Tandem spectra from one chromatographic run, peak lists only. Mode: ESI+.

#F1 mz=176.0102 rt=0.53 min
77.988 <12>  86.000 <26>  95.009 <100>  95.997 <6>
104.014 <77>  105.018 <6>  107.001 <20>  115.884 <7>
116.006 <73>  116.130 <3>  117.004 <19>  118.994 <18>
125.009 <13>  125.125 <4>  146.009 <7>  149.060 <7>

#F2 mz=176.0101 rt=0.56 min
77.001 <11>  86.003 <14>  86.991 <22>  95.009 <100>
95.996 <8>  100.072 <6>  103.972 <8>  103.988 <10>
104.015 <59>  107.002 <6>  109.989 <9>  116.008 <9>
116.996 <6>  125.012 <14>  137.006 <12>  146.006 <20>

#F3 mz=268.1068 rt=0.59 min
76.048 <4>  87.002 <5>  109.051 <4>  110.034 <4>
117.057 <11>  121.101 <5>  122.055 <4>  128.055 <5>
135.000 <4>  135.031 <11>  152.058 <100>  153.015 <2>
153.042 <32>  155.021 <4>  165.099 <3>  178.038 <4>

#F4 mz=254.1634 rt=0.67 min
70.065 <27>  95.009 <13>  98.059 <25>  104.008 <16>
112.088 <5>  116.006 <13>  117.005 <5>  118.002 <4>
125.009 <9>  125.069 <6>  134.013 <7>  134.979 <7>
137.005 <12>  146.010 <12>  151.868 <7>  153.056 <6>
167.116 <33>  178.076 <7>  195.088 <5>  195.113 <100>
196.112 <19>  254.161 <54>

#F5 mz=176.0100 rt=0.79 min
77.002 <11>  77.990 <7>  86.003 <60>  86.993 <11>
95.009 <100>  96.002 <31>  99.939 <6>  100.074 <13>
104.014 <27>  107.060 <14>  107.988 <4>  108.992 <6>
116.003 <14>  125.007 <20>  137.002 <15>  138.973 <10>

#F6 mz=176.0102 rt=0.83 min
77.000 <7>  86.004 <21>  88.050 <7>  95.009 <100>
104.015 <40>  105.017 <3>  107.002 <5>  116.008 <4>
118.995 <11>  119.996 <9>  126.018 <5>  145.938 <3>
161.050 <3>

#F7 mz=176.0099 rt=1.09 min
72.988 <7>  76.995 <8>  86.001 <18>  95.010 <100>
104.014 <43>  107.002 <9>  107.024 <14>  107.986 <9>
116.002 <29>  116.999 <11>  125.011 <21>

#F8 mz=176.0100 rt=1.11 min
86.005 <21>  86.992 <15>  89.097 <7>  95.010 <100>
95.997 <10>  104.015 <8>  108.998 <6>  109.987 <7>
113.019 <6>  116.006 <7>  125.012 <12>  146.004 <7>

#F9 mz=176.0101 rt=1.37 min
74.975 <7>  86.002 <28>  86.991 <16>  95.009 <100>
95.058 <4>  104.014 <60>  105.928 <8>  116.008 <40>
117.011 <10>  125.009 <23>  138.969 <8>

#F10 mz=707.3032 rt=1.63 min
86.059 <12>  127.086 <5>  128.072 <7>  131.085 <6>
173.093 <11>  188.107 <10>  206.047 <5>  225.073 <4>
234.078 <5>  240.086 <5>  287.137 <9>  326.150 <5>
344.162 <5>  345.176 <10>  364.147 <28>  474.226 <6>
516.241 <9>  517.249 <5>  688.332 <23>  689.337 <33>
690.332 <11>  707.307 <100>

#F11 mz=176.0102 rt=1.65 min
79.023 <7>  86.001 <9>  86.036 <7>  86.991 <9>
95.011 <100>  96.003 <20>  97.002 <5>  100.079 <6>
102.955 <3>  104.015 <54>  107.000 <13>  116.007 <23>
116.088 <6>  146.010 <8>  154.971 <4>

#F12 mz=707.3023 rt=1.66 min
86.054 <7>  113.073 <5>  127.088 <5>  128.070 <14>
131.082 <11>  145.097 <5>  188.104 <5>  230.114 <7>
255.091 <4>  297.134 <4>  311.124 <4>  312.107 <7>
344.157 <8>  345.182 <7>  364.146 <10>  516.242 <5>
517.252 <8>  546.212 <5>  688.328 <23>  689.334 <32>
690.341 <12>  707.312 <100>

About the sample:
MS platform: Maxis II HD Bruker q-TOF
Study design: A spectral library of natural product standards from the NIH NGC collection, analysed by untargeted LC-MS/MS in positive ionization mode. Each run is a pooled well of pure compounds from a 96-well plate, so there are no experimental groups to compare.
Sample: run type: standard; material: 3-methyl-2,3,6,7,8,8a-hexahydropyrrolo[1,2-a]pyrazine-1,4-dione
Study: NIH NGC Natural Products 2406 Standards analyzed by untargeted LC-MS/MS in positive ionization mode - part 1
Repository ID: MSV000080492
